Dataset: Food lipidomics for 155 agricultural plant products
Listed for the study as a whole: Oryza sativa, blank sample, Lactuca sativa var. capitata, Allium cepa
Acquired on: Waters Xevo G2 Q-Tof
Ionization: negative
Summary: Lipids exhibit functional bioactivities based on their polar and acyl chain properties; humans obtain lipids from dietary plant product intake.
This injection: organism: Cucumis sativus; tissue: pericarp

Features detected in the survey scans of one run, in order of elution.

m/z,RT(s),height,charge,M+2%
1466.9273,401,2.0e2,-,-
139.0508,402,2.5e2,-,-
791.4097,402,2.3e2,-,-
299.2039,402,5.5e2,-,-
121.0410,402,2.0e2,-,-
889.7059,402,5.1e2,-,-
694.4510,402,5.4e2,-,-
870.6162,402,3.5e2,-,-
842.5935,403,3.2e2,-,-
180.8396,403,7.2e2,-,-
127.0504,403,2.9e2,-,-
824.5545,403,2.2e2,-,-
110.0369,403,2.1e2,-,-
699.4945,403,2.0e2,-,-
159.9772,403,4.0e2,-,-
197.8100,404,5.8e2,-,-
938.5538,404,3.3e2,-,-
880.6897,404,2.4e2,-,-
696.4817,404,2.6e2,-,-
800.5583,404,2.5e2,-,-
106.0424,404,2.1e2,-,-
855.6759,404,4.0e2,-,-
1007.7692,404,3.8e2,-,-
322.7189,404,3.2e2,-,-
1008.7994,404,2.6e2,-,-
101.9318,404,3.9e2,-,-
123.0584,404,3.2e2,-,-
880.6710,404,2.7e2,-,-
180.8407,405,6.9e2,-,-
767.4307,405,5.4e2,-,-
854.6778,405,3.0e2,-,-
769.4205,405,2.6e2,-,-
849.6107,405,2.3e2,-,-
142.8842,405,1.9e2,-,-
195.8089,405,4.4e2,-,-
734.4686,405,3.1e2,-,-
430.6331,405,2.3e2,-,-
952.5287,405,2.2e2,-,-
697.4812,406,3.5e2,-,-
826.6302,406,2.7e2,-,-
106.0341,406,2.0e2,-,-
204.9355,406,1.9e2,-,-
952.5068,406,2.5e2,-,-
219.8476,406,2.1e2,-,-
791.4119,406,2.2e2,-,-
134.0369,407,3.6e2,-,-
320.7221,407,2.7e2,-,-
870.6176,407,3.9e2,-,-
107.0249,407,3.2e2,-,-
200.8545,407,2.3e2,-,-
299.2024,407,4.9e2,-,-
144.8805,408,4.0e2,-,-
857.6974,408,2.3e2,-,-
136.0498,408,3.7e2,-,-
1467.9212,408,2.4e2,-,-
199.8047,408,6.4e2,-,-
938.5442,408,2.8e2,-,-
322.7125,408,2.4e2,-,-
1419.9511,409,5.4e2,-,-
856.6739,409,6.1e2,-,-
857.6810,409,5.5e2,-,-
1421.9405,409,2.6e2,-,-
485.2917,409,3.5e2,-,-
938.5289,409,3.1e2,-,-
951.5284,409,3.0e2,-,-
320.7187,409,3.1e2,-,-
870.6345,410,3.6e2,-,-
872.6319,410,2.7e2,-,-
1447.9413,410,5.5e2,-,-
142.8822,410,2.7e2,-,-
1441.9508,410,2.4e2,-,-
187.9438,410,2.2e2,-,-
937.5273,410,2.8e2,-,-
1033.7949,411,5.9e2,-,-
299.2016,411,3.9e2,-,-
670.4611,411,7.1e2,-,-
1419.9373,411,5.7e2,-,-
696.4685,411,4.2e2,-,-
142.8860,411,3.4e2,-,-
485.2820,411,3.1e2,-,-
1467.9439,411,2.8e2,-,-
150.0625,412,3.3e2,-,-
756.4507,412,2.4e2,-,-
1420.9466,412,4.7e2,-,-
134.0360,412,3.3e2,-,-
182.8418,412,1.9e2,-,-
1419.9112,412,3.6e2,-,-
106.0406,412,3.1e2,-,-
138.0191,412,2.9e2,-,-
1448.9264,412,2.1e2,-,-
670.4512,413,5.3e2,-,-
195.8105,413,4.9e2,-,-
101.9324,413,3.3e2,-,-
1035.7831,413,2.4e2,-,-
754.4314,413,2.2e2,-,-
142.8814,413,3.3e2,-,-
159.9761,413,2.2e2,-,-
1421.9516,413,3.4e2,-,-
123.0574,413,2.0e2,-,-
107.0256,414,3.6e2,-,-
937.5323,414,2.8e2,-,-
101.9324,414,3.3e2,-,-
869.6821,414,2.9e2,-,-
756.4718,414,2.6e2,-,-
480.4847,414,4.6e2,-,-
697.4826,414,3.8e2,-,-
870.6270,414,5.1e2,1,-
696.4698,414,2.8e2,-,-
106.0443,415,3.0e2,-,-
551.5428,415,4.3e2,-,-
134.0365,415,2.9e2,-,-
197.8078,415,6.4e2,-,-
195.8179,415,4.2e2,-,-
842.5797,415,2.3e2,-,-
195.8129,416,3.1e2,-,-
297.8722,416,2.0e2,-,-
868.6238,416,3.4e2,-,-
756.4467,416,2.6e2,-,-
137.0095,416,2.5e2,-,-
864.6266,416,6.2e2,-,-
1421.9361,416,3.0e2,-,-
776.4142,416,3.3e2,-,-
697.4923,416,3.2e2,-,-
148.0508,417,2.6e2,-,-
673.4803,417,2.5e2,-,-
324.7090,417,2.0e2,-,-
696.4790,417,3.1e2,-,-
187.9417,417,2.2e2,-,-
299.2044,417,4.0e2,-,-
870.6243,417,3.5e2,-,-
945.5381,418,2.9e2,-,-
756.4559,418,3.0e2,-,-
697.4783,418,2.7e2,-,-
670.4574,418,6.2e2,-,-
1448.9456,418,2.3e2,-,-
868.6088,418,3.4e2,-,-
485.2855,418,2.3e2,-,-
734.4556,419,4.0e2,1,-
136.0521,419,2.6e2,-,-
789.4172,419,2.2e2,-,-
732.4625,419,1.9e2,-,-
694.4576,419,6.8e2,-,-
1444.9509,419,3.6e2,-,-
134.0406,419,2.0e2,-,-
127.0510,419,2.0e2,-,-
299.2016,420,6.1e2,-,-
144.8810,420,4.6e2,-,-
697.4845,420,4.0e2,-,-
106.0440,420,2.8e2,-,-
884.7055,420,2.5e2,-,-
138.0274,420,3.5e2,-,-
159.9728,420,3.4e2,-,-
800.5400,420,1.9e2,-,-
883.7070,421,6.7e2,-,-
219.8443,421,3.8e2,-,-
123.0558,421,2.4e2,-,-
107.0243,421,3.0e2,-,-
187.9418,421,2.0e2,-,-
691.4320,422,6.4e2,-,-
106.0437,422,2.5e2,-,-
670.4588,422,6.6e2,-,-
1395.9353,422,2.6e2,-,-
758.4619,422,3.0e2,-,-
134.0355,422,2.5e2,-,-
733.4552,422,2.2e2,-,-
197.8066,423,6.1e2,-,-
937.5322,423,3.9e2,-,-
1396.9370,423,2.7e2,-,-
1423.9492,423,2.6e2,-,-
101.9328,423,2.1e2,-,-
756.4434,423,4.1e2,-,-
320.7191,423,3.7e2,-,-
1421.9575,423,6.3e2,-,-
195.8138,423,4.4e2,-,-
696.4608,423,4.3e2,-,-
144.8802,423,3.4e2,-,-
142.8839,423,2.6e2,-,-
754.4368,423,2.8e2,-,-
106.0418,423,2.6e2,-,-
732.4526,424,4.7e2,-,-
221.8392,424,2.2e2,-,-
124.0516,424,2.3e2,-,-
696.4754,424,3.1e2,-,-
694.4642,425,5.1e2,-,-
299.2030,425,4.8e2,-,-
121.0419,425,2.0e2,-,-
938.5367,425,2.8e2,-,-
673.4733,425,1.9e2,-,-
199.8069,426,5.5e2,-,-
692.4445,426,5.4e2,-,-
320.7205,426,4.5e2,-,-
1422.9478,426,7.0e2,-,-
1444.9213,426,2.0e2,-,-
1448.9848,426,6.3e2,-,-
195.8112,426,6.8e2,-,-
697.4891,426,3.4e2,-,-
615.5424,426,2.3e2,-,-
734.4618,427,3.7e2,-,-
1422.9625,427,4.7e2,1,-
187.9436,427,3.3e2,-,-
101.9352,427,2.1e2,-,-
842.5957,427,2.3e2,-,-
322.7215,428,3.2e2,-,-
794.6251,428,7.4e2,-,-
1037.7943,428,3.8e2,-,-
493.5017,428,3.5e2,-,-
127.0506,428,2.5e2,-,-
106.0397,428,2.3e2,-,-
696.4804,428,4.4e2,-,-
142.8831,428,4.1e2,-,-
1444.9402,428,2.5e2,-,-
134.0356,429,5.4e2,-,-
672.4736,429,3.9e2,-,-
915.7457,429,2.2e2,-,-
868.6062,429,3.9e2,-,-
697.4802,429,3.5e2,-,-
692.4486,429,3.5e2,-,-
795.6360,429,7.5e2,-,-
1443.9394,429,4.2e2,-,-
732.4397,429,2.7e2,-,-
672.4682,430,6.4e2,-,-
123.0556,430,3.0e2,-,-
682.5649,430,2.1e2,-,-
299.2000,430,5.1e2,-,-
142.8846,430,3.4e2,-,-
791.4050,430,5.2e2,-,-
1449.9605,430,3.4e2,-,-
732.4519,430,3.0e2,-,-
692.4351,430,6.7e2,-,-
754.4271,431,4.2e2,-,-
1397.9660,431,2.3e2,-,-
1441.9439,431,2.0e2,-,-
1444.9380,431,2.8e2,-,-
670.4542,431,6.8e2,-,-
796.6319,431,4.5e2,-,-
136.0496,432,2.7e2,-,-
1443.9278,432,2.9e2,-,-
195.8123,432,7.2e2,-,-
673.4886,432,3.0e2,-,-
137.0368,432,2.8e2,-,-
160.8441,432,2.2e2,-,-
136.0524,432,2.2e2,-,-
148.0527,433,2.7e2,-,-
146.9700,433,2.4e2,-,-
673.4766,433,2.3e2,-,-
696.4729,433,3.6e2,-,-
756.4438,433,3.6e2,-,-
219.8471,433,3.7e2,-,-
937.5543,433,3.4e2,-,-
670.4622,434,5.8e2,-,-
1449.9826,434,3.9e2,-,-
134.0358,434,3.0e2,-,-
868.6183,434,3.0e2,-,-
1398.9521,434,3.5e2,-,-
672.4686,434,4.5e2,-,-
139.0063,434,2.6e2,-,-
197.8095,434,7.4e2,-,-
754.4465,434,4.1e2,-,-
1422.9604,434,3.1e2,-,-
320.7214,434,2.9e2,-,-
219.8420,434,2.1e2,-,-
1446.9656,435,4.2e2,-,-
106.0418,435,2.0e2,-,-
123.0566,435,4.0e2,-,-
818.5914,435,6.7e2,1,-
670.4562,435,6.7e2,-,-
107.0258,435,2.4e2,-,-
144.9213,435,2.3e2,-,-
732.4448,436,4.2e2,-,-
1423.9616,436,3.8e2,-,-
870.6320,436,2.6e2,-,-
133.0382,436,3.6e2,-,-
769.4398,436,2.1e2,-,-
144.9254,436,2.1e2,-,-
101.9360,436,4.0e2,-,-
142.8835,436,3.9e2,-,-
199.8066,436,3.7e2,-,-
159.9759,436,2.4e2,-,-
696.4765,436,5.1e2,1,-
144.8816,436,3.6e2,-,-
692.4393,437,4.3e2,-,-
199.8030,437,2.8e2,-,-
1421.9392,437,2.8e2,1,-
1397.9573,437,6.6e2,-,-
124.0531,437,3.8e2,-,-
756.4297,437,3.1e2,-,-
255.8227,437,2.9e2,-,-
116.9256,437,2.3e2,-,-
734.4641,437,3.6e2,-,-
219.8451,437,3.0e2,-,-
322.7128,437,3.5e2,-,-
1449.9774,438,4.9e2,-,-
200.8567,438,3.4e2,-,-
115.9217,438,1.9e2,-,-
197.8093,438,5.1e2,-,-
1448.9573,438,3.8e2,-,-
1424.9665,439,3.4e2,-,-
694.4485,439,5.8e2,-,-
299.2000,439,3.9e2,-,-
1398.9596,439,2.1e2,-,-
1445.9438,439,4.0e2,-,-
136.0535,439,3.2e2,-,-
691.4439,439,6.4e2,-,-
732.4479,440,3.3e2,-,-
672.4775,440,5.6e2,1,-
937.5364,440,4.3e2,-,-
1450.9843,440,3.7e2,-,-
159.9767,440,3.3e2,-,-
101.9343,441,2.6e2,-,-
670.4528,441,6.0e2,-,-
672.4650,441,4.5e2,-,-
734.4768,441,3.7e2,-,-
148.0494,441,2.5e2,-,-
757.4425,441,1.9e2,-,-
219.8490,441,3.0e2,-,-
1450.9672,441,2.9e2,-,-
182.8360,441,2.3e2,-,-
754.4280,441,6.5e2,-,-
694.4571,441,5.1e2,-,-
1423.9784,442,3.5e2,-,-
150.0709,442,3.0e2,-,-
136.0493,442,2.3e2,-,-
507.5153,442,4.1e2,-,-
116.9265,442,2.9e2,-,-
1447.9850,442,2.7e2,-,-
148.0543,442,2.3e2,-,-
673.4710,442,2.0e2,-,-
1445.9579,443,3.0e2,-,-
134.0338,443,2.8e2,-,-
692.4405,443,6.4e2,-,-
756.4646,443,4.2e2,-,-
951.5140,443,2.1e2,-,-
696.4799,444,4.9e2,-,-
754.4261,444,3.3e2,-,-
485.2799,444,3.0e2,-,-
109.0395,444,5.7e2,-,-
107.0247,444,2.2e2,-,-
507.5208,444,4.1e2,-,-
162.8892,444,2.1e2,-,-
734.4616,444,2.1e2,-,-
1447.9672,445,3.0e2,-,-
732.4616,445,3.6e2,-,-
673.4780,445,2.7e2,-,-
322.7198,446,4.1e2,-,-
937.5429,446,3.0e2,-,-
199.8076,446,3.3e2,-,-
870.6153,446,2.7e2,-,-
299.2043,446,5.2e2,-,-
187.9437,446,2.2e2,-,-
1450.9926,447,5.5e2,1,-
1423.9655,447,2.8e2,-,-
197.8092,447,7.5e2,-,-
694.4621,447,4.4e2,-,-
1421.9332,447,2.1e2,-,-
199.8047,447,4.2e2,-,-
1285.9578,447,3.5e2,-,-
941.7484,447,2.6e2,-,-
146.9662,448,2.2e2,-,-
1374.9548,448,2.2e2,-,-
122.0376,448,2.5e2,-,-
771.3995,448,2.1e2,-,-
195.8152,448,5.7e2,-,-
121.0408,448,3.6e2,-,-
670.4594,448,5.3e2,-,-
776.4019,448,2.1e2,-,-
137.0371,449,2.2e2,-,-
729.4168,449,2.5e2,-,-
1445.9550,449,2.0e2,1,-
221.8482,449,1.9e2,-,-
938.5397,449,2.5e2,-,-
187.9496,449,2.1e2,-,-
780.4408,449,1.9e2,-,-
144.9235,450,3.0e2,-,-
125.0348,450,2.3e2,-,-
1449.9722,450,3.0e2,-,-
299.2066,450,4.4e2,-,-
142.8846,450,3.6e2,-,-
134.8959,450,2.5e2,-,-
1400.9690,450,2.1e2,-,-
169.0470,450,2.3e2,-,-
199.8067,451,7.2e2,-,-
692.4439,451,4.4e2,-,-
219.8507,451,2.6e2,-,-
134.0399,451,2.3e2,-,-
939.5361,451,2.1e2,-,-
159.9757,451,2.2e2,-,-
485.2886,451,2.1e2,-,-
101.9334,451,2.0e2,-,-
195.8117,451,6.9e2,-,-
756.4500,451,4.2e2,-,-
324.7079,451,3.5e2,-,-
106.0415,451,3.1e2,-,-
107.0281,451,2.2e2,-,-
694.4548,451,6.2e2,-,-
697.4854,451,4.0e2,-,-
734.4845,451,2.6e2,-,-
754.4468,452,3.3e2,-,-
142.8834,452,2.8e2,-,-
121.0423,452,2.3e2,-,-
136.0523,452,2.1e2,-,-
